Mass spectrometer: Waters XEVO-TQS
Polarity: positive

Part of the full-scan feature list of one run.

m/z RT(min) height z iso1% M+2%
235.507 5.86 6.1e6 - - -
217.000 5.86 5.6e6 - - -
221.867 5.86 5.2e6 - - -
235.442 5.86 5.1e6 - - -
217.256 5.86 5.0e6 - - -
147.454 5.86 4.3e6 - - -
146.878 5.90 2.8e7 - - -
147.070 5.90 2.7e7 - - -
146.942 5.90 2.6e7 - - -
146.686 5.90 2.5e7 - - -
329.251 5.90 2.3e7 - - -
147.198 5.90 2.2e7 - - -
329.379 5.90 1.8e7 - - -
329.507 5.90 1.5e7 - - -
100.256 5.90 1.4e7 - - -
145.405 5.90 1.3e7 - - -
329.571 5.90 1.3e7 - - -
329.635 5.90 1.1e7 - - -
100.384 5.90 9.5e6 - - -
73.805 5.90 7.5e6 - - -
74.190 5.90 7.2e6 - - -
330.276 5.90 5.4e6 - - -
171.277 5.90 5.4e6 - - -
217.064 5.90 5.0e6 - - -
251.707 5.90 4.9e6 - - -
150.016 5.90 4.9e6 - - -
145.982 5.90 4.8e6 - - -
113.961 5.90 4.4e6 - - -
114.217 5.90 3.7e6 - - -
254.205 5.90 3.4e6 - - -
296.979 5.90 3.4e6 - - -
145.085 5.93 5.9e7 - - -
145.277 5.93 4.0e7 - - -
146.750 5.93 2.6e7 - - -
145.341 5.93 2.3e7 - - -
329.443 5.93 1.6e7 - - -
233.521 5.93 7.1e6 - - -
362.931 5.93 5.9e6 - - -
149.824 5.93 5.7e6 - - -
216.936 5.93 5.3e6 - - -
217.192 5.93 5.1e6 - - -
216.872 5.93 4.7e6 - - -
146.110 5.93 4.2e6 - - -
327.971 5.93 4.0e6 - - -
144.765 5.96 5.2e7 - - -
147.262 5.96 1.9e7 - - -
217.128 5.96 8.0e6 - - -
73.613 5.96 5.7e6 - - -
145.469 5.96 5.6e6 - - -
171.213 5.96 5.0e6 - - -
363.123 5.96 5.0e6 - - -
68.682 5.96 4.6e6 - - -
216.744 5.96 4.5e6 - - -
145.725 5.96 4.5e6 - - -
216.808 5.96 4.0e6 - - -
297.107 5.96 3.9e6 - - -
194.395 5.96 3.9e6 - - -
193.691 5.96 3.8e6 - - -
336.935 5.96 3.6e6 - - -
296.915 5.96 3.6e6 - - -
213.990 6.00 3.8e7 - - -
214.183 6.00 3.5e7 - - -
213.862 6.00 3.3e7 - - -
214.119 6.00 3.1e7 - - -
214.247 6.00 3.1e7 - - -
214.439 6.00 2.5e7 - - -
360.498 6.00 2.0e7 - - -
100.128 6.00 1.7e7 - - -
99.871 6.00 1.6e7 - - -
99.807 6.00 1.4e7 - - -
73.869 6.00 8.9e6 - - -
359.858 6.00 8.8e6 - - -
361.459 6.00 7.8e6 - - -
217.384 6.00 5.5e6 - - -
145.853 6.00 4.5e6 - - -
363.251 6.00 4.5e6 - - -
299.284 6.00 4.5e6 - - -
239.285 6.00 4.2e6 - - -
99.999 6.03 1.5e7 - - -
100.192 6.03 1.3e7 - - -
99.679 6.03 1.2e7 - - -
359.794 6.03 1.0e7 - - -
362.227 6.03 7.2e6 - - -
233.457 6.03 6.6e6 - - -
362.995 6.03 6.3e6 - - -
361.779 6.03 5.6e6 - - -
361.843 6.03 5.6e6 - - -
344.042 6.03 5.3e6 - - -
362.163 6.03 5.1e6 - - -
362.803 6.03 4.9e6 - - -
251.643 6.03 4.9e6 - - -
362.291 6.03 4.5e6 - - -
222.379 6.03 4.2e6 - - -
239.221 6.03 4.0e6 - - -
362.419 6.03 3.9e6 - - -
361.971 6.07 6.9e6 - - -
279.882 6.07 6.9e6 - - -
280.267 6.07 6.9e6 - - -
280.203 6.07 6.7e6 - - -
280.010 6.07 6.4e6 - - -
251.900 6.07 6.4e6 - - -
279.818 6.07 6.3e6 - - -
344.363 6.07 6.2e6 - - -
344.298 6.07 6.1e6 - - -
252.092 6.07 5.9e6 - - -
343.978 6.07 5.6e6 - - -
280.459 6.07 5.1e6 - - -
362.547 6.07 4.8e6 - - -
358.449 6.10 2.1e7 - - -
360.434 6.10 1.6e7 - - -
360.370 6.10 1.0e7 - - -
344.106 6.10 7.9e6 - - -
360.242 6.10 7.7e6 - - -
279.946 6.10 6.0e6 - - -
279.754 6.10 5.9e6 - - -
320.735 6.10 5.6e6 - - -
362.739 6.10 4.9e6 - - -
55.681 6.10 4.8e6 - - -
239.157 6.10 4.5e6 - - -
362.675 6.10 4.2e6 - - -
252.924 6.10 4.2e6 - - -
251.451 6.10 4.0e6 - - -
299.476 6.10 3.7e6 - - -
361.266 6.13 2.0e7 - - -
343.402 6.13 1.7e7 - - -
361.395 6.13 9.8e6 - - -
278.538 6.13 9.5e6 - - -
360.114 6.13 8.6e6 - - -
361.523 6.13 7.5e6 - - -
343.594 6.13 6.5e6 - - -
361.715 6.13 6.1e6 - - -
361.651 6.13 6.0e6 - - -
56.257 6.13 5.3e6 - - -
361.331 6.17 1.4e7 - - -
321.247 6.17 1.2e7 - - -
359.538 6.17 1.1e7 - - -
321.119 6.17 1.0e7 - - -
321.055 6.17 1.0e7 - - -
321.311 6.17 8.8e6 - - -
321.439 6.17 7.7e6 - - -
320.927 6.17 7.7e6 - - -
360.306 6.17 7.3e6 - - -
361.907 6.17 7.1e6 - - -
361.587 6.17 5.8e6 - - -
343.914 6.17 5.4e6 - - -
116.138 6.20 5.5e7 - - -
116.010 6.20 5.3e7 - - -
115.946 6.20 5.0e7 - - -
116.202 6.20 4.9e7 - - -
115.882 6.20 4.9e7 - - -
115.818 6.20 4.8e7 - - -
116.266 6.20 4.2e7 - - -
115.754 6.20 4.1e7 - - -
115.626 6.20 3.7e7 - - -
115.690 6.20 3.6e7 - - -
116.330 6.20 3.5e7 - - -
115.562 6.20 3.0e7 - - -
281.099 6.20 3.0e7 - - -
280.971 6.20 2.1e7 - - -
281.291 6.20 2.1e7 - - -
327.074 6.24 1.0e8 - - -
326.882 6.24 9.7e7 - - -
327.138 6.24 9.3e7 - - -
326.946 6.24 9.1e7 - - -
327.010 6.24 8.9e7 - - -
327.202 6.24 8.5e7 - - -
326.754 6.24 8.4e7 - - -
326.690 6.24 8.3e7 - - -
326.818 6.24 8.2e7 - - -
327.266 6.24 7.9e7 - - -
326.626 6.24 7.4e7 - - -
327.330 6.24 6.0e7 - - -
329.059 6.24 5.6e7 - - -
326.562 6.24 5.6e7 - - -
328.931 6.24 5.2e7 - - -
328.995 6.24 5.2e7 - - -
328.803 6.24 5.1e7 - - -
328.867 6.24 5.0e7 - - -
326.498 6.24 4.7e7 - - -
328.739 6.24 4.5e7 - - -
328.675 6.24 4.5e7 - - -
329.187 6.24 4.4e7 - - -
329.123 6.24 4.2e7 - - -
327.394 6.24 4.1e7 - - -
328.611 6.24 4.0e7 - - -
329.251 6.24 3.6e7 - - -
328.547 6.24 3.5e7 - - -
329.315 6.24 2.9e7 - - -
329.379 6.24 2.6e7 - - -
328.483 6.24 2.4e7 - - -
480.166 6.27 6.9e7 - - -
655.783 6.27 5.9e7 - - -
623.132 6.27 2.2e7 - - -
623.260 6.27 2.1e7 - - -
623.068 6.27 2.1e7 - - -
623.004 6.27 2.0e7 - - -
657.576 6.30 1.0e8 - - -
558.020 6.30 1.0e8 - - -
556.996 6.30 1.0e8 - - -
492.267 6.30 9.9e7 - - -
